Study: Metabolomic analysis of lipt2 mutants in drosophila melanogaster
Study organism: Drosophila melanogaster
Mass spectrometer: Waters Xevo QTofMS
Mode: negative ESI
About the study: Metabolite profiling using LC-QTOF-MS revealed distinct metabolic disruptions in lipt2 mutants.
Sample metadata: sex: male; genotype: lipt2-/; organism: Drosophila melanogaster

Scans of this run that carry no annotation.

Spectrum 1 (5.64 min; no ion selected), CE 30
217.0058 / 86
202.9784 / 29
181.0713 / 29
162.8334 / 29
156.9813 / 29
141.0132 / 79
126.9969 / 36
118.9263 / 43
112.0395 / 57
110.8955 / 39
108.9006 / 29
102.9577 / 21
101.0178 / 29
100.9351 / 25
92.9257 / 50
89.0311 / 21
70.9498 / 21
59.0118 / 100

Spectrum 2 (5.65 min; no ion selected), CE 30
217.0585 / 18
217.0065 / 18
172.8291 / 14
156.9925 / 29
142.9973 / 21
141.0212 / 37
134.8892 / 14
127.0012 / 18
116.9716 / 14
108.9020 / 50
100.9380 / 25
94.9174 / 11
92.9271 / 18
73.0407 / 11
72.9569 / 11
70.9444 / 11
60.3757 / 11
59.0122 / 100

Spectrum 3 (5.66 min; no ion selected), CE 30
217.0061 / 31
170.8314 / 12
168.8478 / 12
160.8438 / 17
156.9896 / 19
141.0195 / 27
134.9425 / 12
132.9429 / 12
127.0005 / 15
118.9237 / 12
116.9661 / 15
112.9928 / 12
112.0503 / 35
110.8944 / 19
108.9017 / 32
94.9261 / 19
92.9256 / 19
59.0141 / 100

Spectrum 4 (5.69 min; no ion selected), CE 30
217.0065 / 79
162.8359 / 42
160.8456 / 32
156.9798 / 21
141.0208 / 42
127.0047 / 21
118.9235 / 21
116.9713 / 21
112.9885 / 23
112.0373 / 37
110.9030 / 37
108.8976 / 26
102.9675 / 16
96.9654 / 16
94.9219 / 16
92.9313 / 32
70.9457 / 21
59.0166 / 100

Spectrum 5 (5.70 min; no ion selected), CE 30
217.0030 / 26
197.0223 / 15
173.0085 / 15
160.8454 / 15
156.9880 / 33
146.8700 / 15
141.0103 / 28
132.9634 / 11
127.0054 / 26
116.9267 / 22
112.9780 / 11
110.8996 / 37
108.9044 / 37
100.9311 / 15
94.9383 / 25
92.9283 / 22
70.9445 / 11
59.0151 / 100

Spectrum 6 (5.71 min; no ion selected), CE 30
260.7591 / 17
217.0018 / 29
174.9927 / 17
162.8410 / 25
156.9863 / 46
141.0154 / 50
116.9720 / 12
114.9814 / 12
113.0072 / 12
112.0383 / 57
110.9008 / 29
108.9018 / 25
94.9270 / 12
92.9217 / 17
87.0091 / 12
78.9562 / 21
70.9460 / 12
59.0148 / 100

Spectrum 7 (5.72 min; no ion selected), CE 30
217.0008 / 20
202.9848 / 16
172.8254 / 16
156.9985 / 26
141.0230 / 16
132.9452 / 17
126.9944 / 16
118.9219 / 20
116.9768 / 12
112.0417 / 27
108.8999 / 28
100.9319 / 16
96.9245 / 12
94.9296 / 17
92.9312 / 37
89.0241 / 12
70.9495 / 16
59.0166 / 100

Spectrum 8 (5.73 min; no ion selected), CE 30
217.0025 / 37
197.0300 / 13
192.9570 / 10
174.8306 / 10
156.9814 / 22
141.0167 / 32
134.9375 / 10
127.0046 / 19
118.9748 / 13
118.9205 / 13
112.0464 / 19
110.9007 / 25
108.8985 / 32
102.9551 / 13
100.9304 / 16
94.9243 / 28
92.9293 / 28
59.0148 / 100

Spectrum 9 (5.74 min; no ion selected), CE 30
217.0053 / 39
192.9706 / 13
174.9954 / 22
156.9847 / 31
142.9781 / 18
141.0184 / 37
126.9977 / 22
116.9742 / 16
116.9283 / 25
116.0528 / 35
112.0438 / 23
110.8997 / 39
108.9068 / 39
102.9552 / 21
94.9274 / 26
92.9269 / 48
70.9464 / 18
59.0170 / 100

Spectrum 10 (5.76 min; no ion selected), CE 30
216.9941 / 29
192.9646 / 17
162.8450 / 23
156.9899 / 34
141.0127 / 28
132.9497 / 21
118.9234 / 12
116.9696 / 17
116.0469 / 42
112.0456 / 46
110.9055 / 41
108.9042 / 21
100.9381 / 21
99.9267 / 17
94.9305 / 25
92.9300 / 12
72.9418 / 17
59.0163 / 100

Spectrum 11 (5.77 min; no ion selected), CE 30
216.9941 / 28
156.9970 / 28
141.0102 / 42
132.9476 / 28
127.0019 / 19
116.9361 / 26
116.0532 / 23
112.0408 / 51
110.8983 / 40
108.9011 / 23
99.9259 / 19
94.9249 / 42
92.9313 / 39
87.0091 / 14
85.0319 / 23
72.9408 / 14
71.0137 / 14
59.0149 / 100

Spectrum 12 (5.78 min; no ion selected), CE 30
217.0113 / 18
203.0746 / 16
197.0229 / 12
162.8440 / 9
160.8491 / 12
156.9906 / 34
144.0472 / 9
141.0172 / 30
116.9250 / 16
116.0500 / 31
112.0364 / 33
110.9088 / 12
108.9097 / 28
94.9285 / 9
92.9315 / 9
89.0312 / 9
70.9471 / 9
59.0152 / 100
